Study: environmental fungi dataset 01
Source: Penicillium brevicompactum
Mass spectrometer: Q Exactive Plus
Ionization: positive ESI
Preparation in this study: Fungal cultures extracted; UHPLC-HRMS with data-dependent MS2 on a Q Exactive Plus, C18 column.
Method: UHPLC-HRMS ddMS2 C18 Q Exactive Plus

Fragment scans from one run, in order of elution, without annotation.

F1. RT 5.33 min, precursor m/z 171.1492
(55.055, 11%) | (72.045, 56%) | (83.086, 14%) | (89.072, 62%) | (93.058, 3%) | (94.061, 3%) | (171.149, 100%)

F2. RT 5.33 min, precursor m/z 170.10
(55.935, 2%) | (65.039, 2%) | (66.016, 2%) | (92.050, 13%) | (93.058, 20%) | (128.951, 8%) | (146.961, 6%) | (153.070, 2%) | (170.097, 100%)

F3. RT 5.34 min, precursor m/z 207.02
(55.019, 24%) | (115.964, 100%) | (116.972, 26%) | (133.975, 49%) | (143.016, 39%) | (156.991, 10%) | (165.991, 11%) | (177.054, 3%) | (184.002, 30%)

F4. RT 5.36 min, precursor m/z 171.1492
(55.055, 11%) | (72.045, 58%) | (83.086, 13%) | (89.072, 57%) | (93.058, 3%) | (94.061, 3%) | (171.149, 100%)

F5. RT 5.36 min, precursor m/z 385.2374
(65.965, 3%) | (81.071, 4%) | (95.086, 4%) | (109.101, 3%) | (165.055, 11%) | (191.179, 5%) | (193.050, 100%) | (221.081, 4%) | (385.237, 48%)

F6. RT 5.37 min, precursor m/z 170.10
(55.935, 1%) | (65.039, 1%) | (88.969, 1%) | (92.050, 12%) | (93.058, 22%) | (128.951, 7%) | (146.961, 7%) | (146.982, 1%) | (170.097, 100%)

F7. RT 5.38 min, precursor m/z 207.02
(55.019, 27%) | (115.964, 100%) | (116.972, 30%) | (133.975, 43%) | (143.016, 29%) | (156.991, 7%) | (165.991, 10%) | (184.002, 26%)

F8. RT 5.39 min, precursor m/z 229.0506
(55.055, 3%) | (229.051, 100%)

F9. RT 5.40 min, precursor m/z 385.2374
(81.071, 3%) | (95.086, 4%) | (165.055, 12%) | (191.180, 4%) | (193.050, 100%) | (221.081, 5%) | (235.097, 3%) | (385.237, 46%)

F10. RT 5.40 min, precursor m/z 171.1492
(55.055, 11%) | (72.045, 58%) | (83.086, 16%) | (89.072, 55%) | (93.058, 2%) | (94.061, 3%) | (171.149, 100%)

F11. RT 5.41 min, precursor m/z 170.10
(55.935, 1%) | (65.039, 1%) | (92.050, 14%) | (93.058, 23%) | (128.951, 7%) | (146.962, 7%) | (153.070, 2%) | (170.096, 100%)

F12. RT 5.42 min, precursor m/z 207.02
(55.019, 18%) | (115.964, 100%) | (116.972, 27%) | (133.975, 43%) | (143.016, 24%) | (156.991, 6%) | (165.991, 10%) | (184.002, 26%)

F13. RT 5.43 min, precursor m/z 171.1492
(55.055, 9%) | (65.914, 4%) | (72.045, 52%) | (83.086, 13%) | (89.072, 58%) | (92.050, 2%) | (93.058, 2%) | (94.061, 3%) | (171.149, 100%)

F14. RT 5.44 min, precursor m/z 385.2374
(67.093, 6%) | (81.070, 5%) | (95.086, 6%) | (165.055, 12%) | (193.050, 100%) | (221.081, 5%) | (385.237, 48%)

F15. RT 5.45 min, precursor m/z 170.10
(55.935, 1%) | (65.039, 1%) | (66.018, 3%) | (92.050, 15%) | (93.058, 20%) | (128.951, 7%) | (146.962, 6%) | (153.070, 1%) | (170.096, 100%)

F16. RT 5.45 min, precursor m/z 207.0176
(55.019, 23%) | (115.964, 100%) | (116.972, 25%) | (133.975, 41%) | (143.017, 20%) | (156.991, 6%) | (165.991, 11%) | (184.002, 28%)

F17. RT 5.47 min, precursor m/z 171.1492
(55.055, 10%) | (69.071, 3%) | (72.045, 60%) | (83.086, 13%) | (89.072, 59%) | (93.058, 2%) | (94.061, 2%) | (171.149, 100%)

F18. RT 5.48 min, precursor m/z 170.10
(55.935, 1%) | (92.050, 15%) | (93.058, 21%) | (128.951, 7%) | (146.961, 5%) | (152.062, 1%) | (153.070, 1%) | (170.097, 100%)

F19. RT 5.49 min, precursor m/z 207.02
(55.019, 20%) | (115.022, 3%) | (115.964, 100%) | (116.972, 30%) | (133.975, 47%) | (143.016, 25%) | (156.991, 7%) | (165.991, 13%) | (184.002, 29%)

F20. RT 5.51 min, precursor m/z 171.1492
(55.055, 11%) | (69.071, 3%) | (72.045, 56%) | (83.086, 14%) | (89.072, 64%) | (93.058, 4%) | (94.061, 3%) | (171.149, 100%)

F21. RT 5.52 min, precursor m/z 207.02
(55.019, 24%) | (115.022, 4%) | (115.964, 100%) | (116.972, 27%) | (133.975, 43%) | (143.016, 28%) | (156.991, 5%) | (165.991, 8%) | (184.002, 27%)

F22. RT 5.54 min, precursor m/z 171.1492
(55.055, 9%) | (69.071, 3%) | (72.045, 55%) | (83.086, 12%) | (89.072, 60%) | (93.058, 2%) | (94.061, 3%) | (171.149, 100%)

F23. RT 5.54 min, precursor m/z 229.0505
(119.936, 4%) | (158.816, 4%) | (210.088, 3%) | (229.051, 100%)

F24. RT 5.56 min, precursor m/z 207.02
(55.019, 21%) | (115.964, 100%) | (116.972, 28%) | (129.980, 5%) | (133.975, 49%) | (143.016, 26%) | (156.990, 6%) | (165.991, 11%) | (184.002, 30%)

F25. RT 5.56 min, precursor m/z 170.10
(92.050, 14%) | (93.058, 21%) | (128.951, 6%) | (146.961, 6%) | (153.070, 1%) | (170.097, 100%)

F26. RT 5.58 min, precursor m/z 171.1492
(55.055, 11%) | (69.071, 3%) | (72.045, 53%) | (83.086, 12%) | (89.072, 54%) | (93.058, 2%) | (171.149, 100%)

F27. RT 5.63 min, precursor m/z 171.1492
(55.055, 11%) | (69.071, 3%) | (72.045, 54%) | (83.086, 15%) | (89.072, 61%) | (94.061, 3%) | (171.149, 100%)

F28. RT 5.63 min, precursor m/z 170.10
(55.935, 1%) | (65.039, 2%) | (92.050, 14%) | (93.058, 22%) | (128.951, 5%) | (146.962, 3%) | (153.070, 1%) | (170.097, 100%)

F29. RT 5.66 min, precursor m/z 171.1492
(55.055, 11%) | (69.071, 4%) | (72.045, 53%) | (83.086, 13%) | (89.072, 59%) | (93.058, 3%) | (94.061, 3%) | (171.149, 100%)

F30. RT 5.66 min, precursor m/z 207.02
(55.019, 20%) | (115.021, 3%) | (115.965, 100%) | (116.972, 22%) | (133.975, 40%) | (143.016, 28%) | (156.991, 6%) | (165.992, 11%) | (184.001, 29%)

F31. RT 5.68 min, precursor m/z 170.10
(65.039, 1%) | (92.050, 14%) | (93.058, 19%) | (128.951, 5%) | (146.961, 4%) | (152.062, 1%) | (153.069, 1%) | (170.097, 100%)

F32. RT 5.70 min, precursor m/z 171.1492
(55.055, 10%) | (72.045, 58%) | (83.086, 14%) | (89.072, 59%) | (171.149, 100%)

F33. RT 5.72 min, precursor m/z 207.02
(55.019, 22%) | (115.965, 100%) | (116.972, 23%) | (133.975, 41%) | (143.016, 26%) | (156.991, 5%) | (165.991, 11%) | (184.002, 30%)

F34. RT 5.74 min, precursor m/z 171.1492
(55.055, 10%) | (69.071, 3%) | (72.045, 52%) | (83.086, 13%) | (89.072, 59%) | (171.149, 100%)

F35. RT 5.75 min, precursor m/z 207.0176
(55.019, 17%) | (115.964, 100%) | (116.972, 27%) | (133.975, 42%) | (143.016, 23%) | (156.991, 7%) | (165.991, 9%) | (184.002, 24%)

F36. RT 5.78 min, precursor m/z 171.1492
(55.055, 10%) | (72.045, 58%) | (83.086, 15%) | (89.072, 61%) | (94.061, 3%) | (171.149, 100%)

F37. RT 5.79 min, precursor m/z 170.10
(55.935, 1%) | (65.039, 1%) | (66.055, 2%) | (92.050, 14%) | (93.058, 19%) | (128.951, 6%) | (146.961, 4%) | (153.070, 2%) | (170.097, 100%)

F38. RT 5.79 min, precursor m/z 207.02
(55.019, 19%) | (115.021, 3%) | (115.964, 100%) | (116.972, 35%) | (133.975, 58%) | (143.016, 28%) | (156.991, 10%) | (165.991, 11%) | (184.002, 29%)

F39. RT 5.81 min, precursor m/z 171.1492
(55.055, 10%) | (69.071, 3%) | (72.045, 53%) | (83.086, 13%) | (89.072, 61%) | (171.149, 100%)

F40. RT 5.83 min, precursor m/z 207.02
(55.019, 15%) | (65.962, 11%) | (115.964, 100%) | (116.972, 24%) | (133.975, 42%) | (143.016, 21%) | (156.991, 5%) | (165.991, 7%) | (184.002, 25%)

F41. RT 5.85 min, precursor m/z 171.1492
(55.055, 10%) | (69.071, 2%) | (72.045, 57%) | (83.086, 16%) | (89.072, 61%) | (93.058, 2%) | (94.061, 3%) | (171.149, 100%)

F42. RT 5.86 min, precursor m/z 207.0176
(55.019, 13%) | (115.964, 100%) | (116.972, 32%) | (133.975, 44%) | (143.016, 23%) | (156.991, 8%) | (159.044, 5%) | (165.991, 9%) | (184.002, 26%)

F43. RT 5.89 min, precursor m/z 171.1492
(55.055, 11%) | (69.071, 3%) | (72.045, 54%) | (83.086, 15%) | (89.072, 65%) | (93.058, 3%) | (171.149, 100%)

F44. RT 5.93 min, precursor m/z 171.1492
(55.055, 10%) | (69.071, 3%) | (72.045, 54%) | (83.086, 13%) | (89.072, 61%) | (93.058, 3%) | (171.149, 100%)

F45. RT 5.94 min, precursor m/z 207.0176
(55.019, 15%) | (115.964, 100%) | (116.972, 25%) | (133.975, 46%) | (143.016, 21%) | (156.991, 7%) | (159.044, 10%) | (165.991, 6%) | (177.055, 13%) | (184.002, 26%)

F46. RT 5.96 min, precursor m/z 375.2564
(55.019, 55%) | (57.071, 34%) | (71.086, 26%) | (85.102, 13%) | (89.006, 7%) | (115.021, 13%) | (143.016, 100%) | (175.042, 52%) | (193.053, 39%) | (343.229, 21%)

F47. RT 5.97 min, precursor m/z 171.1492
(55.055, 10%) | (72.045, 57%) | (83.086, 17%) | (89.072, 61%) | (93.058, 2%) | (171.149, 100%)

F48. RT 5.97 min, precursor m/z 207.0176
(55.019, 17%) | (115.964, 100%) | (116.972, 24%) | (133.975, 47%) | (143.016, 19%) | (156.991, 6%) | (165.992, 12%) | (177.055, 6%) | (184.002, 31%)

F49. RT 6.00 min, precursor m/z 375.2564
(55.019, 58%) | (57.071, 33%) | (71.086, 32%) | (85.102, 17%) | (89.006, 14%) | (115.021, 17%) | (143.016, 100%) | (175.042, 44%) | (193.053, 47%) | (343.230, 16%)

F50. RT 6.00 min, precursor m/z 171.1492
(55.055, 10%) | (72.045, 54%) | (83.086, 15%) | (89.072, 58%) | (93.058, 3%) | (171.149, 100%)

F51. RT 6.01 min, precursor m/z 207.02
(55.019, 18%) | (115.965, 100%) | (116.972, 31%) | (129.980, 3%) | (133.975, 50%) | (143.016, 22%) | (156.991, 7%) | (165.991, 12%) | (177.055, 3%) | (184.002, 30%)

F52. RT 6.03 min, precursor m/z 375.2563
(55.019, 77%) | (57.071, 24%) | (66.074, 13%) | (71.086, 18%) | (85.102, 13%) | (115.022, 21%) | (143.016, 100%) | (175.042, 48%) | (193.053, 30%) | (343.230, 19%)

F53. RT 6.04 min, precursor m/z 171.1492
(55.055, 10%) | (72.045, 55%) | (83.086, 12%) | (89.072, 57%) | (171.149, 100%)

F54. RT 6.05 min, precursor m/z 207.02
(55.019, 14%) | (115.964, 100%) | (116.972, 23%) | (129.980, 5%) | (133.975, 49%) | (143.016, 18%) | (156.991, 7%) | (165.991, 10%) | (184.002, 31%)

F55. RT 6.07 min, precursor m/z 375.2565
(55.019, 77%) | (57.071, 23%) | (71.086, 24%) | (85.102, 13%) | (89.006, 14%) | (115.022, 17%) | (143.016, 100%) | (175.042, 43%) | (193.053, 27%) | (343.230, 25%)

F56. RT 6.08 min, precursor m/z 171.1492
(55.055, 12%) | (72.045, 57%) | (83.086, 15%) | (89.072, 61%) | (93.058, 3%) | (171.149, 100%)

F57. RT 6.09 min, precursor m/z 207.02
(55.019, 24%) | (115.021, 4%) | (115.964, 100%) | (116.972, 29%) | (133.975, 50%) | (143.016, 21%) | (156.991, 7%) | (165.991, 11%) | (184.002, 32%)

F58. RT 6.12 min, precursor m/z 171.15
(55.055, 10%) | (72.045, 61%) | (83.086, 16%) | (89.072, 61%) | (94.061, 3%) | (171.149, 100%)

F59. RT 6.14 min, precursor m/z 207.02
(55.019, 25%) | (115.964, 100%) | (116.972, 26%) | (133.975, 58%) | (143.016, 24%) | (156.991, 8%) | (165.991, 12%) | (184.002, 33%)

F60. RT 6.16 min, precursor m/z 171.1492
(55.055, 10%) | (72.045, 60%) | (83.086, 14%) | (89.072, 65%) | (93.058, 4%) | (171.149, 100%)
